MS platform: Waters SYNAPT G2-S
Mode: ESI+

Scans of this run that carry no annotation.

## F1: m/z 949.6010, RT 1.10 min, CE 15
mz	Rel. Int. (%)
564.428	11
607.096	13
691.691	13
755.336	16
771.859	13
823.617	14
827.772	15
874.214	42
876.962	15
908.346	28
911.781	17
915.713	68
919.853	20
933.479	36
934.373	15
937.270	100
939.739	26
944.408	43

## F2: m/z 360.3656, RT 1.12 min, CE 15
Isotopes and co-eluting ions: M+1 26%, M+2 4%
mz	Rel. Int. (%)
91.048	26
92.050	1
98.050	1
141.085	2
158.084	2
187.098	1
211.807	2
213.205	2
220.013	4
257.091	2
268.299	47
269.302	10
301.676	2
308.183	1
315.159	1
327.969	3
343.019	2
360.366	100

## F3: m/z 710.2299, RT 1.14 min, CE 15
mz	Rel. Int. (%)
129.095	6
150.048	2
183.117	4
327.078	8
360.981	3
367.113	100
368.116	27
369.124	3
468.526	3
577.291	3
657.227	4
658.546	3
659.378	4
683.067	3
693.203	55
694.188	5
694.208	22
695.214	4

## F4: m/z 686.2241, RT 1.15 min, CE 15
mz	Rel. Int. (%)
73.040	26
147.060	25
207.028	29
221.082	34
266.995	29
341.022	100
342.023	43
343.018	65
344.017	23
355.069	22
356.074	21
357.074	33
429.094	38
430.095	50
431.092	49
432.092	25
650.291	20
686.226	42

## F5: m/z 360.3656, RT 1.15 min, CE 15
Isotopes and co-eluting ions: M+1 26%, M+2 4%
mz	Rel. Int. (%)
65.031	1
88.013	1
91.047	15
92.049	4
105.064	1
106.059	1
112.079	2
196.200	1
243.152	1
268.297	36
268.767	1
269.304	8
270.305	1
270.832	1
327.984	2
343.276	1
356.986	1
360.366	100

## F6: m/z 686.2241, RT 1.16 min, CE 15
mz	Rel. Int. (%)
73.038	25
147.059	35
207.027	51
221.082	61
222.082	27
266.999	40
282.052	29
341.021	55
342.019	64
343.018	100
355.073	68
356.077	29
357.073	36
430.096	38
431.091	54
497.785	27
543.907	29
686.219	63

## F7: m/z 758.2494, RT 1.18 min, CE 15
mz	Rel. Int. (%)
73.039	10
147.060	13
207.027	18
221.081	17
281.050	100
282.048	8
282.055	8
283.045	9
326.967	10
341.020	32
342.020	16
355.075	10
415.041	12
429.095	8
503.115	6
550.719	7
744.705	7
758.249	26

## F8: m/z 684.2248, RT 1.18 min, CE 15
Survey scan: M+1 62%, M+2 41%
mz	Rel. Int. (%)
73.039	14
147.060	15
207.029	44
221.080	31
266.995	16
281.050	31
341.020	100
342.020	54
343.017	18
355.072	49
356.070	13
400.991	11
429.088	20
429.096	58
430.094	26
431.091	22
505.104	11
684.218	20

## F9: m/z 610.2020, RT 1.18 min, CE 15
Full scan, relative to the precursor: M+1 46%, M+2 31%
mz	Rel. Int. (%)
147.057	12
221.081	32
249.992	8
250.964	7
265.017	5
266.997	36
267.004	11
268.002	6
268.995	11
281.050	44
282.053	9
326.971	5
355.074	100
356.073	33
357.070	31
400.991	15
415.045	6
610.203	13

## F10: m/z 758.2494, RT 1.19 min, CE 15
mz	Rel. Int. (%)
73.039	7
147.059	18
207.027	22
221.080	28
266.996	7
281.050	100
282.050	24
283.049	10
326.967	15
341.019	44
342.022	12
343.017	7
355.071	18
415.038	6
415.046	7
503.113	9
504.125	11
758.250	30

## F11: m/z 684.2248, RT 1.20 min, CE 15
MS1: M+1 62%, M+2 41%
mz	Rel. Int. (%)
73.040	21
147.058	20
207.028	40
221.082	57
266.993	13
266.998	31
281.050	27
341.020	100
342.023	44
343.017	15
355.072	49
356.073	23
400.990	16
429.095	79
430.095	39
431.095	16
684.219	19
684.232	15

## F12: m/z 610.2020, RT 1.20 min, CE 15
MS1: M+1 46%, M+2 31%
mz	Rel. Int. (%)
73.041	8
147.059	25
221.080	26
222.084	13
266.994	37
267.001	33
268.004	14
268.994	10
281.047	13
281.055	11
282.053	11
355.074	100
356.073	42
357.074	21
358.075	8
384.950	7
400.990	13
610.199	22

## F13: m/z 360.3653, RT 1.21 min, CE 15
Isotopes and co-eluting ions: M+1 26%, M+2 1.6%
mz	Rel. Int. (%)
65.031	1
69.063	1
69.888	3
91.048	21
92.052	2
204.147	1
210.110	2
221.156	2
233.856	2
237.157	1
268.297	51
269.302	12
295.181	1
324.400	1
327.972	2
341.977	1
345.822	1
360.366	100

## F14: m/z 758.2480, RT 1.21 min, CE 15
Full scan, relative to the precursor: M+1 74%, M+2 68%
mz	Rel. Int. (%)
147.060	13
207.029	10
221.081	24
266.997	7
281.050	100
282.053	27
283.047	21
326.969	11
341.020	47
342.021	7
355.074	16
415.043	14
416.044	8
429.095	19
430.100	8
503.117	23
758.242	11
758.258	11

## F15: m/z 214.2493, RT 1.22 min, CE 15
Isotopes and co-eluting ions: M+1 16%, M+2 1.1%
mz	Rel. Int. (%)
108.062	6
128.054	3
130.056	7
132.064	2
147.089	4
165.057	5
174.092	4
202.073	4
214.250	100

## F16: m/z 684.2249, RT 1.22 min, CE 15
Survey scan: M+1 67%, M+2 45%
mz	Rel. Int. (%)
147.060	16
207.030	24
221.081	43
266.997	23
281.050	14
324.988	12
341.020	100
342.017	14
342.025	14
343.012	11
343.021	10
355.072	33
429.095	66
430.088	12
430.099	15
431.097	17
561.241	10
684.226	22

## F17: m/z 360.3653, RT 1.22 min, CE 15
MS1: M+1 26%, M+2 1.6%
mz	Rel. Int. (%)
91.047	16
92.050	1
123.110	1
198.160	1
226.133	1
226.245	1
268.298	34
269.170	1
269.302	9
270.101	1
270.310	2
286.271	1
315.183	1
324.992	1
328.968	1
345.226	1
347.205	1
360.367	100

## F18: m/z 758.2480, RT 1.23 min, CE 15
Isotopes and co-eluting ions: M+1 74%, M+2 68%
mz	Rel. Int. (%)
147.060	24
207.028	22
221.080	23
266.997	10
281.051	100
282.050	18
324.985	8
326.970	16
341.019	51
342.019	24
355.070	17
356.074	7
415.042	18
429.095	20
430.092	8
503.116	12
721.034	8
758.250	20

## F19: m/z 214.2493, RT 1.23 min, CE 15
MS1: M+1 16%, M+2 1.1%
mz	Rel. Int. (%)
85.032	11
86.089	4
104.030	8
118.065	13
169.084	9
173.075	11
175.024	8
198.112	7
201.099	4
214.248	100

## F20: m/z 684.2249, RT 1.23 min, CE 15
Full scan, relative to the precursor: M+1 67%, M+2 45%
mz	Rel. Int. (%)
73.040	13
147.057	11
147.062	11
207.029	37
221.082	32
222.080	12
266.996	27
281.049	27
341.020	100
342.021	30
343.023	19
355.072	49
356.070	11
400.990	16
429.094	64
430.095	28
431.094	23
684.224	13

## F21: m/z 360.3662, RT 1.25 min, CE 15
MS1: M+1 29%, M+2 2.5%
mz	Rel. Int. (%)
67.016	1
91.048	15
92.050	3
95.080	2
169.114	1
206.107	1
206.138	2
263.105	1
268.299	55
269.300	7
270.305	1
319.193	1
322.400	4
326.962	1
337.321	1
342.025	2
357.266	1
360.366	100

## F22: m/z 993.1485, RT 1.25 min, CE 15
mz	Rel. Int. (%)
209.092	25
350.038	31
629.317	27
740.975	23
809.945	59
813.761	23
856.542	27
876.206	43
941.664	27
949.040	57
954.696	23
957.417	47
972.341	37
972.723	27
989.748	25
990.342	23
990.988	23
993.152	100

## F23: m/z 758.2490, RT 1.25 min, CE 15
mz	Rel. Int. (%)
147.060	18
207.027	20
221.079	27
266.998	9
281.050	100
282.053	22
283.049	17
326.966	16
341.020	56
343.014	7
355.074	14
356.072	10
415.042	18
429.091	18
503.113	8
503.123	9
504.116	12
758.249	27

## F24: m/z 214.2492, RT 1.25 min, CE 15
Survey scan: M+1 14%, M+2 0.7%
mz	Rel. Int. (%)
80.043	6
107.064	8
112.102	7
129.063	22
134.069	7
144.075	8
147.091	5
152.045	5
153.096	3
189.068	7
190.058	4
198.161	14
198.218	7
214.249	100

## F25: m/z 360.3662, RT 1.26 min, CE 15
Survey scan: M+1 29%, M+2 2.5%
mz	Rel. Int. (%)
70.059	2
91.047	19
92.050	1
132.095	1
144.920	2
154.078	1
183.150	1
216.144	1
228.103	2
268.299	37
269.301	13
274.096	1
310.136	1
319.185	2
321.053	1
326.984	1
346.232	1
360.366	100

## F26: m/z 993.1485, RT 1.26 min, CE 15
mz	Rel. Int. (%)
84.074	21
266.991	18
784.696	25
800.161	21
802.753	21
805.223	23
808.933	21
901.501	18
921.709	20
959.508	28
968.917	27
976.556	21
977.866	21
987.537	35
989.946	28
990.033	30
991.045	24
993.146	100

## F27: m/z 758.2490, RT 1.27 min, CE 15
mz	Rel. Int. (%)
147.060	18
207.027	17
221.081	39
266.996	14
281.050	100
282.047	13
326.969	12
341.020	47
343.016	11
355.069	14
355.078	9
415.044	21
416.043	11
429.098	20
430.090	10
503.115	19
758.241	13
758.255	14

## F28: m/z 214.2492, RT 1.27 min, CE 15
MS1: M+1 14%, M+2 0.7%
mz	Rel. Int. (%)
71.078	5
115.049	10
120.160	2
121.071	7
128.055	7
129.061	10
134.065	5
147.178	7
176.115	6
177.094	4
182.066	30
214.250	100

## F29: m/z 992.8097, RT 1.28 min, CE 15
mz	Rel. Int. (%)
589.071	49
632.327	46
702.876	58
719.626	100
807.228	44
894.944	38
906.161	60
926.290	47
933.447	63
942.623	84
966.284	41
969.539	47
973.204	51
987.393	65
989.545	56
989.565	50
989.664	36
990.339	80

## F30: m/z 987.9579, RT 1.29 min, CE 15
mz	Rel. Int. (%)
737.354	52
740.738	26
745.770	24
762.068	25
810.044	34
821.249	24
831.145	25
833.171	27
851.593	29
906.838	24
912.761	24
947.026	65
967.538	32
985.255	41
985.794	37
986.344	50
987.944	43
987.970	100

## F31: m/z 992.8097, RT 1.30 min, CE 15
mz	Rel. Int. (%)
81.064	36
129.098	46
548.602	100
710.769	44
754.418	35
760.790	36
789.101	35
819.720	56
821.935	44
866.334	32
915.720	35
918.513	38
930.663	45
943.834	32
964.208	31
986.761	43
990.140	57
990.898	36

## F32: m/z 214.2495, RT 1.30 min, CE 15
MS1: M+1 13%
mz	Rel. Int. (%)
97.055	11
125.087	11
175.982	6
177.104	11
198.110	5
202.076	5
214.248	100

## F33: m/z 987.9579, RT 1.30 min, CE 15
mz	Rel. Int. (%)
129.096	53
244.091	32
386.251	27
672.043	36
809.114	72
867.106	25
896.982	30
902.834	30
903.333	27
905.126	51
914.503	100
921.815	33
940.697	34
945.204	25
967.337	34
983.141	28
984.346	26
987.962	65

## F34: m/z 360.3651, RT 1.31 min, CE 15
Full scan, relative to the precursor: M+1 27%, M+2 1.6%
mz	Rel. Int. (%)
58.060	1
65.031	2
65.034	2
68.042	3
91.047	25
92.050	4
107.080	2
187.106	2
191.170	2
243.159	2
268.294	14
268.300	33
269.299	14
270.304	2
271.185	2
343.235	2
356.730	2
360.366	100

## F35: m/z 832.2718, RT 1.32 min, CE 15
mz	Rel. Int. (%)
147.061	18
207.028	16
221.080	44
266.997	18
267.998	14
281.051	55
282.049	12
326.968	7
327.971	7
341.016	10
341.026	12
355.072	100
356.074	32
357.064	10
357.071	10
415.043	21
429.097	8
832.266	33

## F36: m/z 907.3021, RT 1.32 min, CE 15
mz	Rel. Int. (%)
147.058	20
207.031	26
221.081	88
222.082	33
266.996	39
281.044	19
281.050	59
282.047	32
341.017	87
342.017	35
343.014	36
355.071	99
356.072	63
429.095	100
430.097	57
431.099	28
505.110	21
907.293	67

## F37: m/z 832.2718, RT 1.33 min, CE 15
mz	Rel. Int. (%)
147.058	16
207.027	18
221.081	39
222.081	12
223.077	8
266.996	37
281.051	60
282.048	12
283.049	13
326.967	9
341.022	21
355.072	100
356.068	13
356.077	22
357.067	9
429.094	13
832.265	13
832.281	21

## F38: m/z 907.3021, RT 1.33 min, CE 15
mz	Rel. Int. (%)
147.059	26
207.029	29
221.082	67
266.999	28
281.050	75
282.057	17
341.019	64
341.026	29
342.021	28
343.018	21
355.071	100
356.073	33
357.075	27
429.097	77
430.097	49
431.099	39
907.291	53
907.311	25

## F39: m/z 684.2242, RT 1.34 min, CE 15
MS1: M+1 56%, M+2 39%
mz	Rel. Int. (%)
73.040	10
147.060	21
207.029	28
221.081	37
266.999	20
281.050	19
324.989	9
341.019	100
342.019	20
343.015	21
355.072	35
356.076	14
357.069	10
429.096	61
430.100	12
431.088	17
431.100	9
684.224	27

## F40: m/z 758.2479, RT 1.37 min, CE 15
mz	Rel. Int. (%)
147.060	26
207.028	17
221.080	23
281.050	100
282.052	29
283.047	12
283.055	9
326.968	14
341.021	46
342.021	12
343.016	12
355.070	17
415.045	20
417.038	8
429.097	17
503.118	18
504.122	11
758.250	23

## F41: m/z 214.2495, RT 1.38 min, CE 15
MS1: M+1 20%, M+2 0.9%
mz	Rel. Int. (%)
57.063	11
128.070	3
143.077	14
146.076	14
147.051	12
147.087	5
153.940	5
180.071	4
214.250	100

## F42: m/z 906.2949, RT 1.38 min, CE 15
mz	Rel. Int. (%)
73.040	15
147.058	17
207.029	28
221.081	64
266.998	26
281.050	58
282.048	18
341.019	48
355.072	100
356.073	26
356.080	19
429.090	30
429.100	66
430.089	16
430.099	17
431.094	15
895.568	13
906.291	47

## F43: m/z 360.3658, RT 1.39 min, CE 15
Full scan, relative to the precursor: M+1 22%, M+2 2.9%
mz	Rel. Int. (%)
91.047	16
109.073	1
128.057	4
134.073	1
161.127	2
167.076	2
233.211	1
266.125	2
268.299	37
268.770	2
269.297	3
269.303	8
330.846	2
330.986	1
341.030	2
346.312	2
346.431	2
360.366	100

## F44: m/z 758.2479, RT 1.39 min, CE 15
mz	Rel. Int. (%)
147.060	20
149.039	11
207.029	20
221.079	22
281.050	100
282.053	16
283.051	12
326.972	15
341.016	25
341.024	31
342.020	21
355.073	23
415.042	18
429.096	18
430.096	10
503.115	14
504.121	15
758.249	30

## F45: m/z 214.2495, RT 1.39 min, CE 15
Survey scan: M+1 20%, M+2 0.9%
mz	Rel. Int. (%)
95.008	4
116.058	3
117.062	5
127.050	9
128.049	5
129.061	3
149.081	5
188.043	2
214.248	100

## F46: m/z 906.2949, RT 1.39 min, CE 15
mz	Rel. Int. (%)
147.059	18
207.028	36
221.081	67
222.085	17
266.996	30
281.051	81
282.052	20
341.021	92
342.023	19
355.072	94
356.074	44
357.072	19
400.990	16
415.047	19
429.096	100
430.101	17
431.090	17
906.300	40

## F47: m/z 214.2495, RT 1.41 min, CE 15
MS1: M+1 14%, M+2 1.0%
mz	Rel. Int. (%)
57.064	4
61.013	6
66.059	2
147.085	2
152.052	3
160.080	4
162.840	2
194.953	2
214.251	100

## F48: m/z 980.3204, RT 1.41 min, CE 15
mz	Rel. Int. (%)
147.061	22
207.028	28
221.081	46
266.998	15
281.051	100
282.054	22
341.021	64
342.023	22
355.072	41
400.990	11
415.045	13
429.092	39
429.103	15
430.095	22
503.120	21
504.119	15
926.023	11
980.323	40

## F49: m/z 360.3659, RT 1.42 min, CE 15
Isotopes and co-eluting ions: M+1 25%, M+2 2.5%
mz	Rel. Int. (%)
91.046	14
92.051	2
130.072	1
136.107	3
166.076	2
209.077	2
214.102	1
266.763	1
268.299	45
269.300	7
269.307	7
269.730	2
308.863	1
317.168	1
328.966	1
344.152	1
345.288	1
360.366	100

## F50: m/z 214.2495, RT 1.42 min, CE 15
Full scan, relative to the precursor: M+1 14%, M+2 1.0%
mz	Rel. Int. (%)
52.051	3
81.992	3
93.063	1
142.062	2
145.060	6
172.108	1
173.075	2
184.106	3
196.102	2
196.129	2
210.792	4
214.250	100

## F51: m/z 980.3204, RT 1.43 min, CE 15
mz	Rel. Int. (%)
147.060	14
207.030	28
221.082	54
222.086	16
266.999	17
281.050	93
282.052	34
341.020	63
355.072	44
429.100	38
477.690	17
503.120	33
675.334	13
747.515	17
774.178	14
918.394	13
918.872	14
980.322	100

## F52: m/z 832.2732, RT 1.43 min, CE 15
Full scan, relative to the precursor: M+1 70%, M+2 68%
mz	Rel. Int. (%)
73.040	10
207.027	11
207.033	17
221.080	29
221.086	20
266.999	34
268.000	13
281.050	55
326.965	9
341.017	33
355.074	100
356.075	44
357.072	24
415.044	20
429.098	20
503.116	9
601.863	10
832.274	55

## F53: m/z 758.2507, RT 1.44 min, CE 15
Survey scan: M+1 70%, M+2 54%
mz	Rel. Int. (%)
73.040	12
147.061	24
207.026	21
221.080	32
281.051	100
282.050	18
283.051	12
326.969	11
341.021	51
342.015	10
355.071	16
356.074	14
415.042	24
429.094	25
430.095	11
503.112	10
504.115	18
758.248	26

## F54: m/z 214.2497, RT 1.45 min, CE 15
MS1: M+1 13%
mz	Rel. Int. (%)
76.925	5
112.104	12
145.815	7
153.140	2
157.067	6
182.131	3
190.129	4
198.110	8
214.249	100

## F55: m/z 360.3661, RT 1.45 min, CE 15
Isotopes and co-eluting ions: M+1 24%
mz	Rel. Int. (%)
58.057	1
91.046	14
107.078	2
119.081	2
135.109	1
136.107	3
159.111	1
172.095	1
247.311	1
248.160	1
268.299	54
268.787	3
269.299	7
269.308	1
272.907	2
320.186	1
341.363	2
360.366	100

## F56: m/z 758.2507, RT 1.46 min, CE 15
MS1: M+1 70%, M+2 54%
mz	Rel. Int. (%)
147.059	19
207.028	20
221.081	20
222.080	6
266.998	12
281.051	100
282.050	16
308.138	6
326.964	10
341.019	28
342.023	12
355.076	13
356.076	8
415.045	19
429.094	11
503.110	10
504.123	6
758.260	7

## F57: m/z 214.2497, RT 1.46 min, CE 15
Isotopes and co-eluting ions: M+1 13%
mz	Rel. Int. (%)
71.081	6
91.046	2
144.075	2
163.106	7
197.161	2
214.251	100

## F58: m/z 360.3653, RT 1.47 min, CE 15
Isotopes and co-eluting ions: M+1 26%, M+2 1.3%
mz	Rel. Int. (%)
91.046	8
91.050	4
91.902	2
92.051	3
109.033	2
158.068	3
253.992	1
256.229	2
268.301	49
268.932	2
269.303	13
278.995	1
296.138	2
301.215	3
302.220	1
328.969	2
355.793	1
360.366	100

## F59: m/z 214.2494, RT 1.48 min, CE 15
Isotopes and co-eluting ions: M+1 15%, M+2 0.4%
mz	Rel. Int. (%)
130.059	3
140.075	2
141.129	6
145.060	10
188.100	2
207.909	2
214.251	100

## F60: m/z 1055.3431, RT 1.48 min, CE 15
mz	Rel. Int. (%)
147.061	19
207.030	24
221.081	59
222.084	22
281.051	66
282.049	24
283.049	8
341.020	31
342.021	15
355.074	100
356.074	19
357.073	13
429.097	50
430.090	17
430.102	21
503.120	13
504.120	17
1055.349	48
